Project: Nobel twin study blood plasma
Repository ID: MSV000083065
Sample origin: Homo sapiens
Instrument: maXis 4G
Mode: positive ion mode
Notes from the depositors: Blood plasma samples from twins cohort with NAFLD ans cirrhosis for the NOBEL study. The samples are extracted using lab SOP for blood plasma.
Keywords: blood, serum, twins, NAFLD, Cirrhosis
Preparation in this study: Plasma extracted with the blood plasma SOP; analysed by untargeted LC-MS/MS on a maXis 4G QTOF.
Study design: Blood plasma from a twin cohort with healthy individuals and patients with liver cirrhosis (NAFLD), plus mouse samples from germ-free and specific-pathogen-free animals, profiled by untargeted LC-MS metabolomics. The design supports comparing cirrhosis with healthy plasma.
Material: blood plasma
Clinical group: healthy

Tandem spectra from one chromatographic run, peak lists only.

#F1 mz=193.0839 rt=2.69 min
strong (>30%): 193.0844
medium (5-30%): 91.0553 98.9905 110.0686 121.0449 133.0804 135.0473 138.0681 143.0803 147.0625 150.0227 165.0860 166.0916 181.9536

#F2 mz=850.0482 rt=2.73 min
strong (>30%): 808.0026
medium (5-30%): 227.9284 299.9311 543.9630 675.9857 808.9984 810.0080 850.0396
weak (<5%): 319.9298 676.9813

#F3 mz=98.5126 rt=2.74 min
strong (>30%): 87.0062 96.0095
medium (5-30%): 77.9990 88.0230 88.0872 90.9502 95.0103 97.0085

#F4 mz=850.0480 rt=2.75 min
strong (>30%): 808.0009
medium (5-30%): 215.9692 227.9286 245.9341 319.9367 543.9589 563.9657 675.9804 676.9876 693.9913 809.0103 850.0482
weak (<5%): 274.0962 611.4516

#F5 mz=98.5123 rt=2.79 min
strong (>30%): 87.0041 96.0120
medium (5-30%): 80.0153 82.9948 86.0066 88.0070 97.0097

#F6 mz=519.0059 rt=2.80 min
strong (>30%): 498.4905 507.5024
medium (5-30%): 110.0746 149.9458 168.9941 296.1595 301.0783 343.1385 369.1231 382.1788 395.4838 457.2341 498.9973 514.4736

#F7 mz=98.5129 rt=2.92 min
strong (>30%): 87.0051
medium (5-30%): 78.0003 85.0239 90.9523 96.0093 97.0096

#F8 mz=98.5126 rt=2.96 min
strong (>30%): 87.0028 96.0105
medium (5-30%): 86.0073 88.0274 94.0284

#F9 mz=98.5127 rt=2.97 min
strong (>30%): 87.0038 96.0091
medium (5-30%): 79.0160 86.0041 86.9757 88.0243 95.0103

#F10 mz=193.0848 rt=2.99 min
strong (>30%): 193.0853
medium (5-30%): 109.0258 119.0032 123.9640 127.0013 135.0458 138.0689 150.0142 167.9538 168.9836 169.9233 172.0811 177.1025 183.0504

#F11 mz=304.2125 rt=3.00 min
strong (>30%): 215.1297 304.2110
medium (5-30%): 114.0693 125.0990 149.0145 173.0867 199.0795 211.0570 216.1345 217.0708 237.0168 250.8460 287.0140 302.1268

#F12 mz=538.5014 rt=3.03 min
strong (>30%): 498.4931 507.4966
medium (5-30%): 84.0805 241.0446 257.7279 274.9270 276.8533 327.0192 368.9147 375.8466 384.7453 433.9472 437.1967 469.8899

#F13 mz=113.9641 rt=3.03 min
strong (>30%): 113.9646
medium (5-30%): 81.9922 95.0108 95.0525
weak (<5%): 99.0126

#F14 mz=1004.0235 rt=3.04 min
strong (>30%): 943.9888
medium (5-30%): 125.0320 157.0842 218.0712 339.9437 495.7955 529.0046 681.2575 721.1022 795.8262 804.3663 831.9229 944.9858 946.0164

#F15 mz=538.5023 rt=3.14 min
strong (>30%): 498.4877 507.4980
medium (5-30%): 147.0712 199.0381 250.9204 267.9977 276.0435 289.1055 300.0566 388.9634 395.9574 460.4907 464.0665 498.0691

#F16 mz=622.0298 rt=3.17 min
strong (>30%): 622.0316
medium (5-30%): 470.2284 540.0029 619.3304
weak (<5%): 173.1287 189.0875 199.0708 245.9360 357.1407 375.1544 393.9753 477.9929 558.0193 620.3302

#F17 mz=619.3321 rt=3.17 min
strong (>30%): 173.1284 181.0634 199.0720 267.9388 331.9528 375.1481 470.2327 471.2249 488.2330 540.0120 619.3272
medium (5-30%): 245.9390 274.9321 476.0023

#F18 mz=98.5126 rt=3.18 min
strong (>30%): 87.0041 96.0095
medium (5-30%): 78.0003 81.0754 81.9642

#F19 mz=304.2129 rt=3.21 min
strong (>30%): 304.2108
medium (5-30%): 85.0280 175.0757 179.0000 195.0989 207.0581 211.1239 224.1499 228.1369 232.8709 245.1443 256.8750 272.1773 275.1281

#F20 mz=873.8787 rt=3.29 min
strong (>30%): 873.8816
medium (5-30%): 87.0563 207.0694 274.0960 422.1241 520.1604 523.9379 535.1284 580.6741 594.2139 690.1579 692.1183 822.1504 860.6058

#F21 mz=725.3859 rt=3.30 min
strong (>30%): 725.3856
medium (5-30%): 130.0662 135.0041 165.0772 181.0287 249.1548 290.9508 333.0450 351.2112 395.2027 416.2366 474.2728 585.2742 722.2021

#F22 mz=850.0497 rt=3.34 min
strong (>30%): 808.0003
medium (5-30%): 155.9824 227.9283 228.9064 245.9322 248.9186 319.9320 471.9558 563.9621 655.9755 675.9735 809.0121 824.4432 850.0476

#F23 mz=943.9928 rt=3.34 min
strong (>30%): 943.9955
medium (5-30%): 254.1174 296.9332 311.0137 344.9630 437.1147 441.2315 489.0818 581.0696 616.0512 637.4879 704.8926 769.1502 798.4843

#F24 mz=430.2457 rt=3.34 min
strong (>30%): 159.0654 216.1236 430.2420
medium (5-30%): 115.0362 120.0782 123.1153 201.0693 229.0831 234.0481 242.1336 261.8223 267.1160 295.0417 427.2036

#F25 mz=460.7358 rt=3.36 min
strong (>30%): 263.1416
medium (5-30%): 120.0839 214.0495 218.1259 237.1330 264.1504 265.9537 290.1535 306.6699 369.6914 378.2034 380.1504 386.0128 426.2239

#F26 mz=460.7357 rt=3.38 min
strong (>30%): 263.1416
medium (5-30%): 185.1272 192.1207 194.0884 217.1420 239.0941 269.0726 307.1609 314.0686 320.6689 330.6779 355.6991 378.6960 424.2212

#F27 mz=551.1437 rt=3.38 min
strong (>30%): 115.9613 233.0507 251.0578 269.0703 295.0560 313.0575 498.4956 515.1238 527.0000 533.1541 536.9913
medium (5-30%): 277.0403 471.1410 545.9340

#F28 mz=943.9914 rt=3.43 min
strong (>30%): 943.9931
medium (5-30%): 186.1275 332.9336 535.0684 539.0821 568.9897 589.2817 592.7349 597.2111 620.0828 702.9042 746.8488 803.3140 911.7049

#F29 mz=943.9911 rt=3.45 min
strong (>30%): 943.9976
medium (5-30%): 152.9842 223.1395 228.9093 254.9720 280.0786 500.9260 513.9687 587.9006 600.2601 694.5741 726.5786 749.9280 823.5862

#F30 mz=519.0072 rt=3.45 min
strong (>30%): 451.4922 498.4862 507.4948
medium (5-30%): 110.0731 229.0734 286.1557 318.0877 362.8668 386.1170 395.9995 447.0773 457.9936 499.0209 507.7161

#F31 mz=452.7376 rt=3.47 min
strong (>30%): 263.1432
medium (5-30%): 120.0797 165.9625 166.0886 172.0796 195.1138 224.1426 247.0854 254.1630 264.1473 299.2044 321.6789 361.1968 452.7373

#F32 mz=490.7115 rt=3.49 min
strong (>30%): 490.7099
medium (5-30%): 86.0982 110.0721 419.1630 434.1683 482.2119
weak (<5%): 205.9844 209.0245 232.0755 295.0739 339.1124 468.2031 481.7101 483.7134

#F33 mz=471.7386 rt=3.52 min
strong (>30%): 86.0970 132.1022
medium (5-30%): 87.0995 110.0718 159.0934 245.1871 296.1519 324.1454 397.1871
weak (<5%): 306.1191

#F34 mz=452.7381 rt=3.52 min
strong (>30%): 263.1407 264.1441
medium (5-30%): 120.0811 195.1126 209.1432 312.6652 313.1679 321.6715 350.1754 361.2052 370.1981 371.1977 408.2391 452.7406

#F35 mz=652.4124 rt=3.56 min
strong (>30%): 177.1113 178.1173 235.0963 240.1362 286.1252 359.9608 408.0268 424.0161 538.9234 539.9993 612.3609 635.3966 636.3032 652.4212

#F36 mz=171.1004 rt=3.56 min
strong (>30%): 171.1016
medium (5-30%): 84.9602 90.9049 98.9638 104.0099 109.1029 111.1142 128.9551 129.9809 131.9323 143.9703 149.9415 153.9692
weak (<5%): 147.0521

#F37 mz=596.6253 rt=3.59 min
strong (>30%): 539.5871 539.9227 540.2578
medium (5-30%): 127.0865 143.1176 171.1132 213.0876 263.1407 273.1361 464.2234 488.2308 488.5592 492.2584 540.5909

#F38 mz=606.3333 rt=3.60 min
strong (>30%): 606.3303
medium (5-30%): 83.0210 164.0843 182.0796 265.2109 390.6997 404.1641 406.7001 415.3359 509.9206 531.7299 531.7772 532.2795 541.2937

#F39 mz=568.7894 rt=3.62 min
strong (>30%): 110.0724 155.0843 213.0862 227.1097 244.1416 264.1462 314.2014 314.7084 488.2264 539.5873 539.9201 540.2583 540.5763 542.3080

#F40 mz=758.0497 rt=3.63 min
strong (>30%): 758.0476
medium (5-30%): 209.1060 225.1021 227.1111 228.1242 263.1446 291.1071 392.9680 456.0666 514.9495 542.2970 603.1973 627.4074 656.4067

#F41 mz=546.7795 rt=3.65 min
strong (>30%): 110.0729 382.1913 488.2184 498.4914 526.9919 527.4930 539.9135
medium (5-30%): 119.0156 175.9899 225.2507 455.2802 459.1490 497.8842 526.5019

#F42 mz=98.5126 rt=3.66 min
strong (>30%): 87.0058 96.0114
medium (5-30%): 76.0178 95.0086 97.0059

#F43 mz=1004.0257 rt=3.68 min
strong (>30%): 943.9924
medium (5-30%): 83.0220 230.1125 666.6633 719.9381 801.7228 826.2121 849.9850 885.5363 927.9641 943.9177 945.0039 946.0048 973.5386

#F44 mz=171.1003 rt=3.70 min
strong (>30%): 171.1003
medium (5-30%): 87.9569 90.9034 96.9372 100.9898 101.0205 143.9749 148.0715 149.9381 153.0907 154.1296 157.0716 160.9156 162.0045

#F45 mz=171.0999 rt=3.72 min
strong (>30%): 125.0965 153.0936 171.1008
medium (5-30%): 84.9377 84.9603 113.0623 116.0115 124.0636 125.0369 130.0108 147.9924 157.0708 159.0107 167.0547

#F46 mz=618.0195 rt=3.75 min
strong (>30%): 86.0942 212.9170 232.9170 239.9500 245.9368 246.9239 247.9298 265.9467 267.9400 274.9384 331.9619 476.0013 477.9934 558.0099

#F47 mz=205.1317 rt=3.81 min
strong (>30%): 84.9628 205.1339
medium (5-30%): 116.9785 118.0643 127.0949 145.1028 161.1384 163.0121 163.1106 170.0489 178.1144 183.0908 187.0337 196.1376

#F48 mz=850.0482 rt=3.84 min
strong (>30%): 807.9996
medium (5-30%): 175.9918 228.9086 245.9444 675.9877 807.9036 808.9985 810.0001
weak (<5%): 299.9359 320.9186

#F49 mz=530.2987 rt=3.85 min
strong (>30%): 127.0856 155.0823 229.1572 528.3054 530.3011
medium (5-30%): 161.1352 211.0656 255.1216 277.9975 335.0393 342.9492 413.3249 511.2950 527.2543

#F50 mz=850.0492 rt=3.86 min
strong (>30%): 808.0013
medium (5-30%): 186.9714 212.9201 583.9634 675.9869 809.0045 850.0430
weak (<5%): 262.0504 545.5526 746.1129

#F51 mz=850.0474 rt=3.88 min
strong (>30%): 808.0034
medium (5-30%): 154.9996 164.9572 175.9859 222.9676 245.9400 247.9855 248.9167 299.9257 483.0001 563.9816 675.9841 809.0032 850.0372

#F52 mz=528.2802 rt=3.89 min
strong (>30%): 86.0970 132.1017
medium (5-30%): 87.1003 110.0705 166.0654 170.0592 173.1291 245.1904 251.1471 296.1494 437.2263 453.7285 454.2310 498.4915

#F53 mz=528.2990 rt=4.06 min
strong (>30%): 251.0860 412.3205 430.3270 528.3065
medium (5-30%): 121.0986 243.1380 253.1972 254.9493 304.0657 332.2253 453.8253 498.4936 511.2792 519.4977

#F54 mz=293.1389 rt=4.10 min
strong (>30%): 185.1041 199.0864 199.1253 211.0823 213.1018 225.0966 227.1203 267.1170 271.1474 279.1425 285.1248 286.1267 287.1465 293.1366

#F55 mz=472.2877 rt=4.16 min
strong (>30%): 133.0849
medium (5-30%): 80.0547 124.0854 131.0695 132.1007 177.1162 212.1691 221.1447 226.1033 281.2438 296.0167 339.0322 345.0663 407.2967

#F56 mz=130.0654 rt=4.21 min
strong (>30%): 130.0672
medium (5-30%): 83.0868 84.0463 84.9553 88.9548 101.0230 101.0551 102.0284 107.9548 111.0305 112.9920 117.9284 119.0363

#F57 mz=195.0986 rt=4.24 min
strong (>30%): 135.0451 167.0703
medium (5-30%): 95.0843 104.0199 106.9049 131.9814 134.9620 135.0753 141.0018 152.9705 159.0146 170.9863 173.0145

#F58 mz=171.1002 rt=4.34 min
strong (>30%): 171.0989
medium (5-30%): 83.9557 93.0686 98.9743 100.9377 103.9551 109.0994 110.9720 111.0814 124.0837 131.9314 135.0399 165.0042 167.0282

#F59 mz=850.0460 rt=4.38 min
strong (>30%): 807.9977
medium (5-30%): 155.9868 212.9134 245.9378 807.9277 809.0090 850.0496
weak (<5%): 227.9270

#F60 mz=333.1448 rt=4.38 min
strong (>30%): 174.0919 333.1485
medium (5-30%): 136.0756 141.9823 161.0728 169.0650 215.1152 216.0981 216.1252 225.1018 243.1184 269.1349 291.1131 315.1327
